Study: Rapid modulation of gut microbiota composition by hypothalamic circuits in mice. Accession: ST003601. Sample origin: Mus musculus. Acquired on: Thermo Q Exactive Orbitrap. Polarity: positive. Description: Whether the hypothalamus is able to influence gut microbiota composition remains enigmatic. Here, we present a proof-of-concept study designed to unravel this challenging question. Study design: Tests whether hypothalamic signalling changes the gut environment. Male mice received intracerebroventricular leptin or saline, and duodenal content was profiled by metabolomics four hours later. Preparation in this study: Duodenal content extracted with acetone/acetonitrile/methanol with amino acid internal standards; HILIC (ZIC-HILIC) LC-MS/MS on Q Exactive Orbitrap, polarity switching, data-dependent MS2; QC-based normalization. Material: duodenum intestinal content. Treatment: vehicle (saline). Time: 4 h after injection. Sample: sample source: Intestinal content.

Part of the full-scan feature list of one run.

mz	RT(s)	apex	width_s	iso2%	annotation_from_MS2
157.0971	591	3.8e6	13	-	C7H13N2O2+
90.0913	591	3.1e6	35	-
158.1175	591	2.2e6	16	-	C8H16NO2+
182.0811	594	2.2e8	10	-	Tyrosine, C9H11NO3 [M+H]+
83.0603	594	8.0e7	41	-
192.1082	594	2.4e7	10	-
136.0756	594	1.8e7	10	-	C8H10NO+
165.0546	594	1.5e7	10	-	C9H9O3+
131.0815	594	1.5e7	13	-	C5H11N2O2+
95.0603	594	7.9e6	41	-	C5H7N2+
245.1605	594	2.3e6	13	-	C10H21N4O3+
203.1389	594	2.2e6	13	-
118.0810	597	4.9e6	22	-
139.1190	600	1.2e7	22	-
133.1051	600	8.8e6	16	-
118.0521	600	6.1e6	9	-
72.0808	600	6.1e6	9	-
130.0862	600	3.4e6	22	-	C6H12NO2+
230.1861	600	2.0e6	13	-
118.0862	603	2.5e9	12	-
235.1650	603	1.6e8	12	-
119.0895	603	1.4e8	12	1
138.0549	603	5.2e7	16	-
144.1018	603	1.3e7	12	-
249.1805	603	2.3e6	9	-
81.0447	607	2.0e7	44	-	C4H5N2+
131.1179	607	4.3e6	12	-	N-acetylputrescine, C6H14N2O [M+H]+
118.0508	607	3.9e6	16	-
118.1200	607	3.6e6	19	-
83.0604	610	6.7e7	9	-
116.0707	613	3.7e8	13	1	C5H10NO2+
122.0843	613	1.1e8	13	-
104.0703	613	5.4e6	13	-
133.1055	613	3.7e6	13	-
115.0867	616	4.1e6	10	-	C5H11N2O+
83.0603	619	7.0e7	35	-
132.1018	622	1.4e8	38	-
83.0603	622	7.4e7	10	-
104.0706	622	7.1e7	13	-
139.1190	622	1.4e7	19	-
95.0603	622	8.6e6	73	-	C5H7N2+
141.1134	622	5.6e6	19	-
72.0808	622	5.3e6	22	-
90.0913	622	3.8e6	26	-
151.0614	622	3.5e6	51	3	C6H7N4O+
86.0964	622	3.5e6	22	-	C5H12N+
86.0600	622	3.4e6	10	-	C4H8NO+
90.0549	622	2.4e6	51	-
81.0447	626	2.1e7	48	-	C4H5N2+
150.0583	626	1.5e7	29	-	Methionine, C5H11NO2S [M+H]+
262.1282	626	3.9e6	13	-	CAR 4:1;O2, C11H19NO6 [M+H]+
156.0720	626	3.2e6	26	-
123.0552	626	2.4e6	16	-
125.9378	629	3.6e7	13	-
81.9878	629	5.4e6	13	-
119.0899	629	3.5e6	19	-
156.0421	629	2.2e6	10	-
127.1229	632	3.7e6	10	-	C7H15N2+
62.0601	639	2.2e6	13	-
162.1124	642	4.9e8	13	1	C7H16NO3+
79.9897	642	3.1e8	16	10
122.9245	642	9.9e7	19	15
206.8858	642	4.3e7	16	23
200.0683	642	4.1e7	13	7
290.8469	642	2.6e7	16	28
374.8081	642	7.0e6	16	36
458.7697	642	4.0e6	16	43
542.7313	642	2.4e6	16	-
104.0706	648	6.3e6	32	-	C4H10NO2+
146.0811	648	2.4e6	38	-	C6H12NO3+
62.0603	651	1.4e7	19	-
139.1190	651	8.0e6	35	-
133.1052	651	5.1e6	29	-
79.9897	654	2.3e8	16	-
201.9336	654	2.9e7	10	-
203.9320	654	3.6e6	10	-
126.0220	658	3.3e8	13	5
163.9777	658	6.2e7	13	-
143.0485	658	6.1e7	13	-
251.0363	658	3.6e7	10	-
167.0484	658	1.3e7	13	-	C4H11N2O3S+
83.0604	661	6.5e7	13	-
229.1545	664	4.2e7	13	1	C11H21N2O3+
132.0655	664	7.2e6	13	-
120.0807	664	4.2e6	38	-
162.0760	664	2.6e6	16	-	C6H12NO4+
176.1134	664	2.6e6	38	-
141.1133	664	2.1e6	22	-
148.0967	664	2.0e6	16	-
166.0862	667	2.5e7	41	-	Phenylalanine, C9H11NO2 [M+H]+
217.1293	667	2.3e7	9	-
74.0601	667	4.3e6	13	-
130.0863	667	3.9e6	19	-
90.0549	670	9.5e8	16	-
120.0655	670	8.3e7	16	-	C4H10NO3+
94.0620	670	1.6e7	13	-
125.0760	670	1.2e7	16	-
217.1544	670	3.9e6	9	-
102.0549	670	3.1e6	16	-
170.0325	673	6.4e6	12	-
